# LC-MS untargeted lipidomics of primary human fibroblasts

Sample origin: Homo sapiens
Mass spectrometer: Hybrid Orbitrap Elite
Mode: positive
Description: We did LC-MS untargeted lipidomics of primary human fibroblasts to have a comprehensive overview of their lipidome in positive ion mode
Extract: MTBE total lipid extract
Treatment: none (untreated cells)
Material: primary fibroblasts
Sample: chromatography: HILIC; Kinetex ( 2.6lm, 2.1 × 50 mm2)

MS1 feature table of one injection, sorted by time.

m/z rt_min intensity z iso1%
425.337 1.29 7.7e3 - -
523.374 1.29 7.5e3 - -
537.390 1.29 7.5e3 - -
413.337 1.29 7.3e3 - -
567.436 1.29 6.8e3 - -
654.477 1.29 6.4e3 - -
409.342 1.31 1.9e4 - -
435.358 1.31 1.9e4 - -
383.327 1.31 1.3e4 - -
499.374 1.31 1.3e4 - -
311.129 1.31 1.1e4 - -
405.369 1.31 1.1e4 - -
367.238 1.31 9.8e3 - -
671.484 1.31 7.5e3 - -
673.500 1.31 7.4e3 - -
364.342 1.31 4.8e3 - -
466.410 1.32 1.4e4 - -
480.426 1.32 1.2e4 - -
512.406 1.32 9.3e3 - -
507.379 1.32 8.7e3 - -
455.384 1.32 8.6e3 - -
530.453 1.32 8.3e3 - -
233.186 1.32 7.6e3 - -
651.458 1.32 7.4e3 - -
572.464 1.32 6.8e3 - -
614.510 1.32 6.6e3 - -
540.389 1.32 5.8e3 - -
798.683 1.34 1.7e4 1 51
525.389 1.34 1.5e4 - -
453.785 1.34 1.5e4 - -
653.474 1.34 1.5e4 - -
513.390 1.34 1.1e4 - -
390.333 1.34 8.8e3 - -
421.343 1.34 7.2e3 - -
411.310 1.34 5.8e3 - -
345.134 1.35 1.9e4 - -
354.312 1.35 1.2e4 - -
395.327 1.35 1.1e4 - -
498.390 1.35 1.0e4 - -
410.348 1.35 9.9e3 - -
543.448 1.35 7.3e3 - -
722.528 1.35 6.8e3 - -
307.238 1.35 6.2e3 - -
1148.889 1.35 6.1e3 - -
541.432 1.35 5.8e3 - -
366.225 1.35 5.3e3 - -
416.337 1.35 5.3e3 - -
780.693 1.36 1.8e4 - -
527.405 1.36 1.5e4 - -
369.311 1.36 1.2e4 - -
385.306 1.36 9.5e3 - -
796.666 1.36 8.2e3 - -
268.139 1.36 8.1e3 - -
542.453 1.36 7.9e3 - -
824.771 1.36 7.7e3 - -
537.165 1.36 6.7e3 - -
427.305 1.36 6.1e3 - -
325.220 1.36 5.2e3 - -
371.290 1.38 1.5e4 - -
483.415 1.38 1.4e4 - -
397.306 1.38 1.2e4 - -
206.243 1.38 1.1e4 - -
453.332 1.38 7.3e3 - -
302.233 1.38 4.6e3 - -
381.311 1.39 1.8e4 - -
255.159 1.39 1.4e4 - -
511.374 1.39 1.2e4 - -
384.296 1.39 1.2e4 1 39
528.437 1.39 1.0e4 - -
543.436 1.39 9.7e3 - -
213.160 1.39 6.8e3 - -
450.321 1.39 6.6e3 - -
262.074 1.39 6.5e3 - -
441.332 1.39 5.5e3 - -
537.535 1.40 1.9e4 - -
355.296 1.40 1.5e4 - -
327.078 1.40 1.5e4 - -
217.107 1.40 1.4e4 - -
469.400 1.40 1.2e4 - -
526.838 1.40 7.5e3 - -
638.511 1.40 6.6e3 - -
780.647 1.40 6.4e3 - -
262.253 1.40 5.9e3 - -
328.285 1.40 5.6e3 - -
848.771 1.40 5.0e3 - -
557.452 1.40 4.8e3 - -
654.458 1.40 4.7e3 - -
372.066 1.40 4.4e3 - -
383.290 1.42 1.0e4 - -
310.259 1.42 9.2e3 - -
471.379 1.42 7.8e3 - -
248.165 1.42 7.4e3 - -
714.588 1.42 6.7e3 - -
357.275 1.43 1.5e4 - -
296.243 1.43 1.3e4 - -
309.227 1.43 1.1e4 - -
497.358 1.43 8.1e3 - -
1104.863 1.43 5.8e3 - -
820.740 1.43 5.8e3 - -
686.201 1.43 5.4e3 - -
430.389 1.43 5.3e3 - -
306.300 1.43 5.3e3 - -
624.494 1.43 5.1e3 - -
499.447 1.43 4.2e3 - -
381.254 1.45 9.6e3 - -
498.415 1.45 8.9e3 - -
257.223 1.45 8.9e3 - -
386.290 1.45 7.3e3 - -
682.488 1.45 7.1e3 - -
810.755 1.45 7.1e3 - -
568.421 1.45 6.6e3 - -
449.374 1.45 6.3e3 - -
367.269 1.45 5.7e3 - -
538.162 1.45 5.1e3 - -
488.322 1.45 4.7e3 - -
347.262 1.45 4.5e3 - -
529.421 1.46 1.1e4 - -
369.275 1.46 5.9e3 - -
540.447 1.46 5.3e3 - -
374.063 1.46 4.6e3 - -
343.259 1.47 1.0e4 - -
710.568 1.47 1.0e4 - -
344.280 1.47 7.8e3 - -
326.253 1.47 6.1e3 - -
287.077 1.47 6.0e3 - -
332.139 1.47 5.5e3 - -
223.170 1.47 5.4e3 - -
502.373 1.49 1.5e4 - -
538.538 1.49 7.5e3 - -
544.420 1.49 7.3e3 - -
535.838 1.49 6.6e3 - -
611.184 1.49 6.5e3 - -
356.192 1.49 6.0e3 - -
542.369 1.49 5.9e3 - -
678.255 1.49 4.7e3 - -
824.719 1.50 1.7e4 1 39
348.274 1.50 1.1e4 - -
751.562 1.50 9.6e3 - -
515.405 1.50 9.0e3 - -
516.389 1.50 8.3e3 - -
332.331 1.50 7.5e3 - -
520.436 1.50 6.0e3 - -
316.248 1.50 5.7e3 - -
352.248 1.51 1.5e4 - -
920.766 1.51 9.6e3 1 45
341.269 1.51 5.7e3 - -
393.291 1.51 5.4e3 - -
584.464 1.51 5.3e3 - -
588.410 1.51 5.2e3 - -
271.227 1.51 4.6e3 - -
374.290 1.53 1.2e4 - -
200.165 1.53 1.1e4 - -
443.356 1.53 6.2e3 - -
205.086 1.53 5.7e3 - -
356.280 1.53 5.7e3 - -
460.327 1.53 4.9e3 - -
296.207 1.53 4.9e3 - -
402.358 1.53 4.8e3 - -
492.816 1.54 1.7e4 - -
206.243 1.54 1.1e4 - -
696.552 1.54 1.0e4 - -
329.243 1.54 8.4e3 - -
388.342 1.56 1.7e4 - -
442.316 1.56 9.1e3 - -
297.243 1.56 7.9e3 - -
450.358 1.56 7.5e3 - -
834.755 1.56 7.2e3 - -
458.311 1.56 7.2e3 - -
397.295 1.56 5.7e3 - -
270.279 1.56 5.5e3 - -
555.400 1.56 4.8e3 - -
451.789 1.56 4.6e3 - -
598.468 1.56 4.4e3 - -
422.384 1.56 4.3e3 - -
447.347 1.57 1.5e4 - -
456.332 1.57 1.0e4 - -
558.400 1.57 7.7e3 - -
262.074 1.57 7.7e3 - -
267.196 1.57 7.6e3 - -
822.755 1.57 7.0e3 - -
501.390 1.57 6.5e3 - -
306.300 1.57 6.4e3 - -
276.269 1.57 5.0e3 - -
411.310 1.57 4.5e3 - -
487.346 1.57 4.2e3 - -
313.249 1.58 1.8e4 - -
682.536 1.58 1.5e4 1 60
565.566 1.58 1.4e4 1 38
758.222 1.58 1.3e4 1 55
307.238 1.58 1.3e4 - -
526.374 1.58 7.7e3 - -
808.739 1.58 6.6e3 - -
299.258 1.58 5.9e3 - -
738.550 1.58 5.5e3 - -
507.423 1.58 5.2e3 - -
628.442 1.58 4.6e3 - -
613.554 1.58 4.5e3 - -
355.284 1.58 4.1e3 - -
309.227 1.60 1.3e4 - -
408.368 1.60 8.5e3 - -
360.274 1.60 8.2e3 - -
796.739 1.60 6.8e3 - -
400.097 1.60 5.6e3 - -
436.400 1.60 5.4e3 - -
514.337 1.60 5.2e3 - -
486.415 1.60 4.1e3 - -
385.295 1.60 4.0e3 - -
485.811 1.61 1.3e4 - -
282.228 1.61 8.2e3 - -
1148.889 1.61 7.6e3 - -
614.426 1.61 5.4e3 - -
319.274 1.61 5.3e3 - -
541.384 1.61 4.7e3 - -
529.393 1.61 4.6e3 - -
254.196 1.62 1.9e4 - -
868.745 1.62 1.4e4 1 51
372.274 1.62 1.2e4 - -
287.083 1.62 9.9e3 - -
339.345 1.62 7.9e3 - -
627.989 1.62 7.0e3 - -
371.290 1.62 6.9e3 - -
394.352 1.62 6.4e3 - -
284.331 1.62 6.3e3 - -
322.259 1.62 6.1e3 - -
512.431 1.62 4.9e3 - -
640.615 1.62 4.0e3 - -
398.327 1.62 3.6e3 - -
668.521 1.64 1.4e4 - -
226.165 1.64 9.5e3 - -
400.350 1.64 9.0e3 - -
244.206 1.64 7.0e3 - -
369.125 1.64 6.0e3 - -
654.332 1.64 5.7e3 - -
848.771 1.64 4.7e3 - -
902.818 1.64 4.3e3 - -
311.233 1.65 1.3e4 - -
299.233 1.65 1.2e4 - -
936.762 1.65 8.4e3 1 79
570.457 1.65 7.6e3 - -
323.258 1.65 6.4e3 - -
363.253 1.65 5.5e3 - -
425.363 1.65 4.7e3 - -
510.436 1.66 1.5e4 - -
664.457 1.66 8.9e3 - -
380.337 1.66 8.8e3 - -
427.378 1.66 8.5e3 - -
360.113 1.66 7.3e3 - -
688.521 1.66 6.1e3 - -
431.384 1.66 6.0e3 - -
528.353 1.66 6.0e3 - -
228.232 1.66 5.1e3 - -
654.505 1.68 1.4e4 1 50
524.452 1.68 1.2e4 - -
451.363 1.68 1.2e4 - -
463.317 1.68 1.0e4 - -
627.487 1.68 8.8e3 - -
352.306 1.68 8.2e3 - -
273.167 1.68 8.1e3 - -
360.238 1.68 7.5e3 - -
368.264 1.68 7.2e3 - -
340.212 1.68 6.3e3 - -
495.815 1.68 6.1e3 - -
538.468 1.68 5.7e3 - -
417.377 1.68 5.5e3 - -
433.331 1.68 4.6e3 - -
1146.332 1.68 4.5e3 - -
238.201 1.69 1.7e4 - -
472.327 1.69 8.8e3 - -
399.068 1.69 8.7e3 - -
452.394 1.69 8.6e3 - -
540.389 1.69 8.1e3 - -
520.436 1.69 7.9e3 - -
586.395 1.69 5.0e3 - -
238.180 1.69 4.7e3 - -
454.374 1.71 1.8e4 - -
292.247 1.71 7.4e3 - -
838.787 1.71 7.0e3 - -
572.416 1.71 6.7e3 - -
582.436 1.71 5.2e3 - -
599.434 1.71 5.1e3 - -
337.274 1.71 4.4e3 - -
684.203 1.72 1.4e4 - -
649.501 1.72 1.3e4 - -
658.509 1.72 9.8e3 - -
389.269 1.72 6.6e3 - -
537.165 1.72 6.4e3 - -
270.279 1.72 6.3e3 - -
312.238 1.72 6.3e3 - -
290.284 1.72 5.4e3 - -
419.348 1.72 4.2e3 - -
544.421 1.73 1.1e4 - -
350.326 1.73 6.7e3 - -
616.405 1.73 6.3e3 - -
417.332 1.73 6.2e3 - -
458.311 1.73 5.7e3 - -
389.345 1.73 5.4e3 - -
542.441 1.73 5.4e3 - -
698.484 1.73 5.2e3 - -
263.237 1.73 5.0e3 - -
367.268 1.73 4.9e3 - -
912.771 1.75 1.7e4 - -
283.098 1.75 1.3e4 - -
641.503 1.75 1.2e4 - -
619.490 1.75 1.1e4 2 97
207.159 1.75 7.0e3 - -
487.382 1.75 5.7e3 - -
244.206 1.75 5.7e3 - -
383.279 1.75 5.2e3 - -
428.300 1.75 5.1e3 - -
339.160 1.75 5.1e3 - -
368.243 1.75 4.6e3 - -
251.201 1.75 3.9e3 - -
206.190 1.76 1.7e4 - -
262.253 1.76 8.5e3 - -
544.384 1.76 7.8e3 - -
386.102 1.76 7.8e3 - -
342.227 1.76 4.4e3 - -
851.790 1.76 4.0e3 - -
201.160 1.77 1.6e4 - -
506.420 1.77 1.5e4 1 34
640.489 1.77 1.2e4 - -
605.474 1.77 1.2e4 2 41
354.311 1.77 1.2e4 - -
282.228 1.77 9.7e3 - -
264.085 1.77 8.6e3 - -
371.279 1.77 5.8e3 - -
253.180 1.77 5.4e3 - -
238.217 1.77 5.3e3 - -
268.212 1.77 5.1e3 - -
1192.916 1.77 4.8e3 - -
234.222 1.79 1.8e4 - -
300.217 1.79 1.6e4 - -
209.201 1.79 7.7e3 - -
448.290 1.79 7.1e3 - -
338.150 1.79 7.1e3 - -
249.206 1.79 6.9e3 - -
326.254 1.79 6.8e3 - -
309.242 1.79 6.7e3 - -
688.521 1.79 6.6e3 - -
363.253 1.79 6.5e3 - -
244.191 1.79 6.2e3 - -
582.593 1.79 6.1e3 - -
558.436 1.79 6.1e3 - -
325.220 1.79 5.7e3 - -
277.143 1.79 4.6e3 - -
546.400 1.80 1.3e4 - -
663.517 1.80 1.3e4 2 66
389.301 1.80 7.2e3 - -
640.615 1.80 6.1e3 - -
836.771 1.80 6.1e3 - -
283.175 1.80 5.9e3 - -
502.410 1.80 5.6e3 - -
388.233 1.80 5.6e3 - -
402.358 1.80 5.5e3 - -
528.410 1.80 5.0e3 - -
682.488 1.80 5.0e3 - -
613.555 1.80 4.3e3 - -
685.529 1.82 7.9e3 - -
460.327 1.82 7.4e3 - -
200.165 1.82 7.3e3 - -
252.997 1.82 7.0e3 - -
598.467 1.82 5.6e3 - -
314.233 1.82 5.5e3 - -
411.310 1.82 4.6e3 - -
454.389 1.82 4.0e3 - -
560.415 1.83 6.4e3 - -
269.211 1.83 6.2e3 - -
456.405 1.83 5.8e3 - -
356.191 1.83 5.7e3 - -
360.238 1.83 5.6e3 - -
642.458 1.83 5.5e3 - -
585.419 1.83 4.8e3 - -
413.290 1.83 4.2e3 - -
284.961 1.84 8.6e3 - -
459.424 1.84 7.9e3 - -
852.802 1.84 6.8e3 - -
327.253 1.84 6.8e3 - -
271.227 1.84 6.7e3 - -
662.608 1.84 5.6e3 - -
299.222 1.84 5.1e3 - -
980.279 1.84 4.5e3 - -
280.162 1.86 1.2e4 - -
906.260 1.86 8.5e3 1 51
495.814 1.86 6.9e3 - -
332.331 1.86 5.9e3 - -
626.474 1.86 5.8e3 - -
237.170 1.86 5.1e3 - -
637.596 1.87 8.8e3 - -
313.237 1.87 8.4e3 - -
233.071 1.87 7.4e3 - -
402.285 1.87 6.3e3 - -
600.447 1.87 5.7e3 - -
596.452 1.87 5.2e3 - -
529.393 1.87 4.4e3 - -
201.142 1.88 1.8e4 - -
399.068 1.88 9.6e3 - -
277.201 1.88 7.7e3 - -
557.422 1.88 6.2e3 - -
388.269 1.88 5.3e3 - -
340.212 1.88 4.5e3 - -
